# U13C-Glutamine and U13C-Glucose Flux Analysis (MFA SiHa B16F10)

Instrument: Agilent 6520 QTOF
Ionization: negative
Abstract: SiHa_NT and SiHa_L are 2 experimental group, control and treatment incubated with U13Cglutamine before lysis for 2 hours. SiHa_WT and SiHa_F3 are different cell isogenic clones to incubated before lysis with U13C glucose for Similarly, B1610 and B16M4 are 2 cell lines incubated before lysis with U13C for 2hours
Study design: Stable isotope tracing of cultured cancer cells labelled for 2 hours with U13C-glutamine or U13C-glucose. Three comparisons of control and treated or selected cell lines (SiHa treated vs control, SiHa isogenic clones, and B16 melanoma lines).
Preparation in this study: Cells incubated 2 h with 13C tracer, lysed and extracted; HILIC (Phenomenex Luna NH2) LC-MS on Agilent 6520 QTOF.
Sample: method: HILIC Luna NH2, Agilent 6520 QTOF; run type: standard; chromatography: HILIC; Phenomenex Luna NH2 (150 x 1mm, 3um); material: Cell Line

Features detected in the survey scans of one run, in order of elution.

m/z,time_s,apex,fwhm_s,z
255.235,1541,8.7e2,15,-
997.013,1541,7.9e2,74,-
295.890,1542,1.3e3,43,-
628.750,1542,7.9e2,13,-
582.806,1542,7.4e2,12,-
516.851,1544,1.1e3,8,-
736.768,1544,1.0e3,74,-
538.943,1544,8.1e2,36,-
98.955,1544,7.9e2,14,-
330.995,1544,7.6e2,11,-
285.098,1547,1.0e3,43,-
597.814,1548,1.3e3,9,-
175.957,1548,1.0e3,99,-
193.057,1550,8.5e2,20,-
176.974,1551,1.1e3,23,-
150.939,1551,9.4e2,17,-
718.760,1551,7.3e2,55,-
168.963,1552,1.3e3,20,-
361.188,1552,7.4e2,10,-
516.816,1554,1.5e3,12,-
350.912,1554,1.0e3,19,-
794.738,1554,8.1e2,56,-
863.736,1554,7.8e2,9,-
437.966,1554,7.4e2,6,-
198.955,1555,1.1e3,17,-
787.756,1555,8.6e2,196,-
813.747,1555,7.8e2,51,-
355.853,1555,7.2e2,45,-
673.769,1556,8.8e2,10,-
611.790,1556,8.5e2,218,-
208.934,1557,1.1e3,30,-
698.760,1557,1.1e3,35,-
604.814,1557,1.0e3,36,-
628.741,1557,8.2e2,7,-
276.930,1558,1.1e3,8,-
362.895,1558,7.7e2,4,-
334.143,1558,7.2e2,8,-
516.806,1559,1.7e3,6,-
597.813,1559,1.1e3,8,-
674.789,1559,1.1e3,21,1
